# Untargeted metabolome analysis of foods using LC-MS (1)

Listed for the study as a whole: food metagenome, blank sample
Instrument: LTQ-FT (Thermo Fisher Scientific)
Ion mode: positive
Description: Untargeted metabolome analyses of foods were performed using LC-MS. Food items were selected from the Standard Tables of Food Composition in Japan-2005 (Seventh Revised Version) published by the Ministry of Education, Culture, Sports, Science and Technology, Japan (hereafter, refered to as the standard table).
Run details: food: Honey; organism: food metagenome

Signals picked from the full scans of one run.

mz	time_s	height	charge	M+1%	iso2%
650.176	4387	2.5e5	2	81	-
253.085	4389	1.0e7	1	18	2
505.163	4389	2.8e6	1	36	7
776.214	4392	2.2e5	2	113	-
1467.039	4677	3.3e5	-	-	-
886.587	4818	8.4e4	1	52	16
804.488	5382	8.8e4	1	51	16
760.462	5400	1.1e5	1	46	12
716.436	5421	9.2e4	1	45	13
952.578	5804	8.5e4	1	58	20
403.232	5813	2.8e5	1	22	4
908.552	5822	1.1e5	1	57	19
327.271	5831	9.9e4	-	-	-
864.526	5834	1.1e5	1	56	18
820.499	5854	9.7e4	1	54	17
520.269	5863	2.2e5	1	34	6
506.254	5863	1.4e5	1	33	7
573.296	5863	1.3e5	1	37	7
489.227	5863	1.1e5	1	34	6
559.280	5863	8.4e4	1	32	9
776.473	5869	9.2e4	1	49	13
694.496	6017	2.4e5	-	-	-
664.457	6020	1.1e5	1	24	5
680.480	6022	1.4e5	1	51	-
695.499	6024	1.1e5	1	27	-
734.510	6027	7.8e4	-	-	-
663.454	6032	2.4e5	-	-	-
747.523	6032	1.9e5	-	-	-
733.507	6041	1.5e5	-	-	-
748.525	6041	9.9e4	1	27	-
469.331	6063	9.3e4	1	31	-
280.263	6074	3.0e5	1	21	-
616.457	6080	8.3e4	1	35	7
610.185	6174	1.5e5	1	57	46
624.201	6176	8.8e4	1	57	43
524.416	6235	1.3e5	1	30	6
529.372	6237	9.2e4	1	32	6
282.279	6298	6.6e5	1	19	-
594.565	6298	1.6e5	1	43	-
542.142	6306	3.5e5	-	-	-
371.083	6306	2.2e5	-	-	-
414.045	6309	3.2e6	1	15	-
738.150	6309	4.3e5	1	29	-
325.112	6309	2.6e5	-	-	-
275.009	6309	1.5e5	-	-	-
567.093	6309	1.4e5	-	-	-
843.092	6309	9.8e4	-	-	-
900.203	6309	9.7e4	-	-	-
658.012	6309	9.7e4	1	45	-
290.057	6309	8.9e4	-	-	-
576.098	6313	1.2e6	1	20	-
486.066	6313	2.0e5	-	-	-
558.088	6313	1.4e5	-	-	-
495.959	6313	1.2e5	1	24	-
747.950	6313	1.1e5	-	-	-
964.821	6313	8.0e4	-	-	-
324.013	6316	9.1e5	1	12	-
396.035	6316	1.9e5	-	-	-
294.003	6320	1.8e5	-	-	-
